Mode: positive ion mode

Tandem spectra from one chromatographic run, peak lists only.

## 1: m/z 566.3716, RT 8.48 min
(85.1008, 10); (111.0792, 12); (123.0407, 10); (130.0951, 11); (137.0722, 10);
(167.1038, 11); (201.1459, 11); (253.1442, 10); (257.1865, 10); (263.1701, 9);
(271.1056, 9); (277.1778, 14); (278.1888, 10); (279.0681, 12); (283.1971, 12);
(283.2787, 16); (285.1432, 10); (295.1943, 27); (310.3085, 28); (351.3278, 10);
(396.3611, 11); (466.8160, 12); (475.3795, 10); (563.3569, 11); (563.4065, 19);
(563.5717, 22); (564.4927, 10); (566.3726, 100)

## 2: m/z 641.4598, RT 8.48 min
(101.0566, 2); (117.0858, 5); (123.0372, 2); (135.1169, 2); (180.0802, 2);
(181.0809, 2); (205.1552, 2); (245.1358, 2); (282.2788, 4); (317.8996, 2);
(339.3274, 2); (346.2257, 2); (371.2367, 2); (390.2321, 2); (403.2530, 2);
(455.3166, 2); (519.5013, 2); (545.8762, 2); (621.4609, 2); (637.4332, 3);
(638.4007, 4); (638.4698, 3); (638.5137, 7); (639.2873, 3); (639.4435, 7);
(639.4764, 7); (639.5668, 3); (641.4611, 100)

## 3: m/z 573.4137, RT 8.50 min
(111.0824, 3); (155.1052, 2); (168.1055, 3); (181.0852, 4); (199.1170, 3);
(227.1378, 3); (245.1381, 3); (260.2393, 4); (281.2590, 3); (281.2951, 3);
(282.2802, 4); (291.1259, 3); (315.1496, 4); (317.1704, 59); (318.1766, 17);
(319.1853, 9); (336.2661, 3); (370.2078, 3); (376.3654, 3); (379.2307, 3);
(393.2640, 3); (407.2219, 5); (423.2592, 3); (570.4381, 3); (571.4089, 14);
(571.4503, 12); (571.4890, 6); (573.4139, 100)

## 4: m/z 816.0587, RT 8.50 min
(82.0356, 3); (93.0707, 4); (101.0745, 3); (133.0948, 4); (135.1171, 3);
(138.1080, 3); (157.1226, 4); (184.0738, 10); (204.1532, 3); (255.1633, 3);
(401.1541, 4); (487.3355, 4); (503.3534, 3); (530.4534, 3); (561.4222, 4);
(637.3834, 4); (675.1910, 3); (729.5806, 3); (737.3009, 3); (781.3205, 3);
(784.2459, 4); (795.5452, 5); (812.0069, 4); (812.5828, 8); (813.0912, 3);
(813.5876, 11); (813.6572, 7); (816.0609, 100)

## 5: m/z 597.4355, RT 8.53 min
(133.0819, 2); (155.1875, 2); (170.1147, 4); (175.1297, 3); (187.0832, 2);
(193.1248, 2); (195.1429, 2); (221.1356, 2); (271.1550, 2); (280.2652, 4);
(282.2749, 9); (310.3112, 3); (312.3225, 2); (317.1729, 7); (326.3131, 3);
(327.3030, 3); (407.3793, 2); (411.3622, 3); (505.3277, 3); (578.5359, 2);
(594.3976, 4); (594.4597, 4); (595.2798, 2); (595.4423, 10); (595.5491, 7);
(595.7299, 3); (595.8865, 3); (597.4376, 100)

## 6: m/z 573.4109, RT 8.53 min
(87.0435, 7); (89.0524, 5); (111.0432, 4); (124.9994, 4); (168.1862, 5);
(171.1406, 5); (197.0735, 5); (197.2052, 5); (213.1772, 5); (216.1999, 6);
(220.0845, 4); (255.0587, 5); (260.2407, 6); (290.1860, 7); (299.1791, 4);
(303.9636, 5); (315.1654, 8); (317.1698, 59); (318.1742, 11); (319.1893, 30);
(353.3184, 4); (377.0015, 6); (411.3723, 7); (413.3672, 4); (571.3124, 5);
(571.4547, 100); (571.5200, 8); (573.4195, 68)

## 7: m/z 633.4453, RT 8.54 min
(106.9528, 3); (113.0714, 3); (150.0617, 3); (169.0800, 4); (177.1271, 4);
(193.1325, 3); (209.1180, 3); (211.0960, 29); (219.1610, 4); (249.1792, 4);
(265.0970, 4); (295.2239, 3); (311.2971, 6); (323.2040, 3); (348.1468, 3);
(369.3342, 4); (377.2209, 6); (425.3851, 5); (445.3442, 4); (507.3449, 4);
(598.3394, 3); (616.4956, 3); (630.1052, 6); (630.4294, 4); (630.4712, 19);
(631.4026, 4); (631.4559, 17); (633.4535, 100)

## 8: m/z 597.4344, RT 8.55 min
(81.0291, 6); (83.0851, 6); (108.0846, 6); (119.0779, 10); (131.0959, 5);
(174.1389, 5); (199.1452, 5); (206.1378, 5); (266.1908, 5); (268.2396, 6);
(273.1958, 5); (282.2766, 25); (283.2790, 7); (291.2282, 5); (296.2598, 5);
(298.2772, 5); (317.1708, 37); (317.2131, 6); (339.2958, 5); (342.2938, 7);
(343.3297, 13); (411.3565, 6); (557.8839, 5); (578.5240, 5); (579.5482, 8);
(595.4642, 8); (595.5482, 10); (597.4363, 100)

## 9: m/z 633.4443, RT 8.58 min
(125.0777, 6); (127.1476, 5); (204.0703, 7); (211.1712, 6); (233.1800, 11);
(254.1342, 6); (261.1416, 7); (309.2367, 7); (312.2262, 7); (329.2268, 29);
(350.2213, 5); (368.3270, 6); (375.2451, 7); (377.2284, 7); (397.3518, 10);
(397.3972, 5); (409.1989, 18); (442.2680, 5); (459.3664, 8); (521.3041, 6);
(522.3265, 11); (593.8600, 6); (629.7648, 5); (630.4391, 10); (630.4680, 14);
(630.5237, 9); (631.4368, 22); (633.4450, 100)

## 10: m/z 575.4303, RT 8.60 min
(117.0839, 6); (123.0417, 5); (133.1002, 5); (171.1152, 5); (175.1307, 5);
(237.1584, 6); (243.2118, 5); (259.1731, 7); (280.2609, 6); (282.2793, 15);
(317.1708, 38); (319.1849, 87); (320.1855, 9); (365.1587, 5); (374.0773, 5);
(387.2387, 6); (437.2333, 5); (489.3386, 8); (490.0268, 7); (505.3350, 9);
(509.2992, 7); (519.3920, 5); (572.0288, 6); (572.4493, 11); (572.4836, 13);
(573.4120, 78); (573.4941, 9); (575.4227, 100)

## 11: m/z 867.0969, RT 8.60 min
(97.1012, 8); (115.0749, 7); (117.0905, 9); (137.1011, 9); (157.1212, 8);
(195.1330, 13); (211.0865, 10); (217.1098, 9); (255.1809, 8); (320.2228, 8);
(331.7198, 16); (349.2583, 14); (367.2415, 7); (373.2661, 9); (475.3378, 8);
(505.3350, 10); (619.4345, 7); (621.4133, 12); (623.3226, 8); (733.5580, 8);
(782.5655, 9); (838.3445, 11); (863.5660, 18); (863.6375, 19); (864.1091, 8);
(864.6069, 15); (865.5844, 23); (867.0978, 100)

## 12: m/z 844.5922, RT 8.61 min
(99.0798, 8); (115.0758, 12); (117.0906, 10); (175.1411, 11); (189.1258, 8);
(198.1215, 9); (231.1582, 12); (233.1756, 9); (258.1635, 11); (262.1980, 9);
(273.1812, 8); (320.2314, 9); (330.2057, 8); (367.2874, 9); (379.0667, 9);
(505.3470, 12); (515.4000, 9); (519.4247, 8); (523.3793, 9); (533.3122, 9);
(599.4360, 13); (616.8906, 8); (816.4721, 9); (823.4436, 9); (841.5834, 21);
(842.0732, 11); (842.5705, 23); (844.5843, 100)

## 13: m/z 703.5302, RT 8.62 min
(87.0437, 4); (89.0560, 4); (185.0743, 5); (186.1239, 5); (219.0614, 4);
(220.1522, 5); (256.2205, 4); (268.2167, 4); (291.2126, 5); (309.2174, 6);
(310.3077, 5); (329.7242, 5); (331.1636, 6); (364.2306, 4); (378.2509, 5);
(384.2868, 4); (413.2853, 5); (418.2355, 5); (419.2971, 5); (489.3060, 4);
(497.4041, 4); (603.5613, 4); (699.4823, 6); (699.5360, 5); (700.4941, 14);
(701.5040, 20); (701.5855, 5); (703.5350, 100)

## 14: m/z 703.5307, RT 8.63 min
(107.0784, 9); (121.1020, 10); (147.1150, 9); (165.0237, 9); (289.1931, 11);
(309.2191, 11); (377.1766, 11); (402.2516, 10); (417.2227, 12); (421.3542, 10);
(429.3761, 14); (454.4220, 10); (540.4322, 9); (549.4525, 9); (561.4196, 10);
(672.1009, 10); (688.6857, 9); (699.4736, 9); (699.5231, 12); (700.1586, 10);
(700.4905, 47); (700.5302, 37); (700.5856, 12); (701.2555, 10); (701.4131, 11);
(701.4414, 12); (701.5078, 39); (703.5276, 100)

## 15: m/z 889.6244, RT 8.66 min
(186.1232, 1); (198.1536, 1); (227.2003, 1); (264.1761, 1); (351.2864, 1);
(410.1294, 1); (426.2999, 1); (426.4036, 1); (507.8523, 1); (620.4413, 1);
(644.4134, 1); (689.4450, 2); (691.4511, 1); (692.4420, 1); (726.8182, 1);
(775.5129, 1); (834.5219, 1); (873.3663, 1); (885.5577, 1); (885.6191, 3);
(885.7755, 1); (886.5651, 1); (886.6198, 2); (886.6699, 1); (887.5941, 1);
(887.6588, 2); (887.7114, 1); (889.6243, 100)

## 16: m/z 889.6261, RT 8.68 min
(115.0810, 3); (136.0273, 3); (207.0203, 3); (262.1992, 3); (277.1706, 3);
(317.1864, 4); (344.0727, 5); (432.3077, 3); (439.2428, 5); (446.3654, 4);
(475.3181, 3); (534.3788, 4); (591.2881, 4); (597.4579, 4); (601.4165, 3);
(700.4608, 4); (717.4651, 3); (764.5359, 3); (801.5134, 4); (805.0112, 4);
(856.5986, 3); (871.6085, 3); (885.6469, 6); (886.6156, 5); (887.3676, 3);
(887.4464, 3); (887.6255, 6); (889.6239, 100)

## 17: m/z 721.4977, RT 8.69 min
(125.1348, 9); (175.1356, 10); (189.1679, 9); (233.1782, 19); (251.1266, 12);
(274.2133, 10); (283.1632, 14); (285.2064, 9); (291.2276, 10); (307.1797, 12);
(327.3170, 9); (329.2301, 22); (366.7000, 12); (397.2901, 10); (421.3560, 10);
(467.2647, 9); (473.3437, 14); (551.3039, 10); (609.3689, 30); (610.3825, 9);
(656.3959, 9); (703.6450, 9); (717.6631, 13); (718.4790, 32); (718.5204, 13);
(719.4677, 20); (719.5138, 16); (721.4975, 100)

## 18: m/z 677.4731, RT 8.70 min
(117.0959, 6); (125.0980, 6); (157.0997, 6); (175.1341, 7); (177.1165, 7);
(186.1331, 7); (205.0969, 7); (217.1031, 7); (257.2109, 6); (281.2980, 7);
(282.2785, 13); (298.2674, 6); (311.1794, 6); (325.2191, 6); (329.2270, 16);
(330.2523, 9); (421.2316, 6); (447.3371, 7); (511.3127, 6); (514.3705, 6);
(524.3663, 6); (565.3511, 19); (566.3660, 9); (674.4638, 24); (674.6345, 7);
(675.4810, 34); (675.5579, 6); (677.4702, 100)

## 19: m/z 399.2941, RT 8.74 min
(82.9444, 18); (103.0783, 18); (113.0700, 36); (114.0564, 31); (117.9527, 39);
(131.0793, 100); (143.9837, 26); (159.1220, 29); (163.1507, 25); (173.1307, 20);
(187.1646, 45); (207.0060, 27); (210.1109, 39); (237.0543, 21); (269.1384, 18);
(287.2775, 20); (290.9468, 31); (302.7957, 20); (320.0626, 22); (351.1986, 29);
(354.3296, 18); (358.1894, 43); (364.3981, 27); (370.1058, 20); (378.0036, 37);
(388.2388, 44); (397.2896, 91); (397.3430, 81)

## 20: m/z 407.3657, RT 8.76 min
(83.0810, 7); (95.0839, 29); (97.0972, 7); (98.9896, 8); (109.1028, 17);
(119.0858, 10); (121.1053, 19); (131.0868, 8); (135.1126, 17); (147.1147, 8);
(161.1303, 13); (163.1421, 13); (177.1644, 9); (179.0632, 8); (191.1962, 9);
(203.1761, 46); (204.1807, 8); (205.1919, 13); (216.1772, 7); (217.1924, 25);
(218.2002, 16); (255.2179, 7); (269.2271, 11); (271.2420, 7); (312.2797, 8);
(405.2007, 13); (405.2374, 8); (407.3694, 100)

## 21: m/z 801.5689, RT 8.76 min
(134.9988, 3); (184.0754, 5); (185.0657, 3); (191.9131, 3); (205.1496, 3);
(211.0984, 6); (227.1977, 4); (229.1444, 3); (287.1778, 3); (321.2068, 3);
(326.7325, 4); (479.3127, 3); (512.6710, 4); (517.4407, 3); (572.4378, 3);
(617.4634, 5); (635.4628, 3); (636.4713, 4); (669.9495, 3); (718.4689, 3);
(788.2010, 3); (797.5646, 5); (798.5274, 4); (798.6448, 5); (799.5584, 9);
(799.6049, 4); (799.7487, 3); (801.5773, 100)

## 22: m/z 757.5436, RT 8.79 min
(101.0990, 1); (117.0883, 1); (133.0864, 1); (147.0832, 1); (166.0877, 1);
(166.1419, 1); (175.1284, 1); (185.1167, 1); (227.1992, 1); (233.1773, 1);
(311.8552, 1); (319.1462, 1); (395.2754, 1); (401.2162, 1); (411.3638, 1);
(491.3123, 1); (519.3210, 1); (549.3362, 1); (557.3591, 1); (687.4998, 1);
(716.3597, 1); (738.5001, 1); (753.5821, 2); (754.5063, 1); (755.0809, 1);
(755.4611, 1); (755.5666, 2); (757.5453, 100)

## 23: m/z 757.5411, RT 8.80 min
(99.0802, 2); (108.0851, 2); (117.0920, 3); (147.0976, 2); (175.1269, 3);
(180.0988, 1); (189.1599, 1); (220.1830, 1); (244.1693, 1); (255.2305, 1);
(263.1902, 1); (297.2404, 1); (362.2567, 1); (383.1706, 2); (410.4092, 1);
(411.3691, 2); (512.6807, 1); (561.4136, 1); (715.4507, 2); (753.4432, 1);
(753.5182, 1); (754.1716, 1); (754.5065, 3); (754.5989, 5); (755.4905, 4);
(755.5399, 2); (755.5849, 3); (757.5450, 100)

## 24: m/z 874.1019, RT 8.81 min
(101.0978, 5); (117.0889, 9); (133.0892, 5); (171.1249, 4); (277.1756, 4);
(325.2549, 4); (333.2277, 4); (361.2410, 4); (411.3688, 4); (433.3157, 4);
(447.2901, 7); (464.2792, 4); (528.3643, 5); (539.4009, 4); (557.4147, 4);
(571.3597, 5); (689.3336, 6); (769.5817, 4); (785.5575, 4); (795.5521, 4);
(841.7351, 5); (852.5906, 4); (870.6796, 5); (871.1155, 13); (871.5888, 11);
(871.6319, 12); (872.5935, 27); (874.1027, 100)

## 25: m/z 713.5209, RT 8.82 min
(101.0740, 2); (157.1209, 2); (175.1313, 2); (177.1039, 2); (192.0822, 2);
(196.0642, 2); (213.1560, 3); (227.1229, 2); (227.1932, 2); (291.2183, 3);
(302.1903, 2); (325.1877, 2); (327.2488, 2); (364.7322, 2); (379.7457, 2);
(396.3762, 2); (452.2774, 2); (570.3473, 2); (597.3769, 3); (597.8940, 2);
(611.9069, 2); (709.7858, 2); (710.4471, 2); (711.3753, 2); (711.4360, 2);
(711.5300, 4); (711.7961, 2); (713.5150, 100)

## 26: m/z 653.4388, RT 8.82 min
(99.0820, 47); (108.0852, 28); (159.1183, 24); (166.1299, 55); (173.0872, 36);
(186.1286, 24); (191.0819, 22); (215.1520, 27); (233.1839, 27); (255.1432, 25);
(277.1772, 29); (283.2681, 27); (301.1920, 23); (401.2453, 63); (412.3643, 33);
(417.2687, 26); (463.3828, 24); (482.3067, 23); (541.3862, 29); (603.4658, 24);
(621.4031, 33); (624.5827, 29); (642.6503, 36); (650.4601, 26); (651.4058, 29);
(651.4641, 33); (651.5052, 53); (653.4395, 100)

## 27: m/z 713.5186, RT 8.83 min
(81.0694, 1); (97.0665, 1); (108.0883, 2); (117.0906, 3); (143.1076, 1);
(161.1196, 1); (175.1351, 2); (186.0967, 1); (228.1998, 1); (233.1696, 1);
(247.1563, 1); (247.2360, 1); (454.6513, 1); (475.8066, 1); (513.3345, 1);
(620.4017, 1); (646.1609, 1); (671.3994, 1); (689.9444, 1); (699.4271, 1);
(709.5437, 2); (710.4690, 2); (710.5668, 1); (711.3579, 1); (711.4828, 3);
(711.5258, 2); (711.6569, 1); (713.5163, 100)

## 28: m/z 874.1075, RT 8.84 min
(87.0428, 8); (185.0894, 4); (204.1555, 4); (211.9795, 4); (224.1635, 5);
(233.1880, 5); (479.2996, 5); (488.3071, 5); (495.2972, 4); (517.8314, 4);
(530.9313, 4); (599.4214, 5); (609.4247, 5); (635.4061, 4); (714.6310, 4);
(729.6392, 4); (737.6006, 6); (790.8682, 5); (795.5186, 4); (830.6906, 4);
(869.6210, 5); (870.5861, 5); (871.5499, 5); (871.6411, 13); (872.0617, 4);
(872.1069, 10); (872.5971, 32); (874.0977, 100)

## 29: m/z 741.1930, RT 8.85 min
(147.0640, 22); (149.0447, 20); (221.0841, 33); (225.0499, 16); (239.0967, 48);
(262.2513, 100); (263.2560, 22); (280.2633, 15); (281.0502, 55); (285.0145, 14);
(299.0609, 99); (300.0642, 31); (301.0544, 17); (355.0723, 27); (359.0316, 28);
(415.0317, 23); (429.0917, 37); (430.0891, 40); (503.1075, 59); (504.1031, 32);
(505.1013, 22); (562.5179, 41); (563.5409, 15); (724.5775, 74); (725.5801, 34);
(726.5798, 16); (739.5176, 14); (739.5733, 16)

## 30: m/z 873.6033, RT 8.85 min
(99.0901, 5); (157.1271, 4); (186.1230, 5); (200.1239, 6); (223.0963, 5);
(257.2088, 5); (274.1856, 6); (275.1877, 6); (279.1526, 5); (280.7093, 5);
(287.6815, 6); (313.2255, 4); (316.7076, 5); (387.2331, 7); (389.2524, 6);
(423.3069, 5); (481.3600, 5); (562.3645, 4); (563.3921, 6); (607.4764, 4);
(679.4539, 6); (756.4923, 4); (870.4113, 4); (870.6031, 6); (871.5931, 17);
(871.6414, 12); (872.0781, 9); (873.6033, 100)
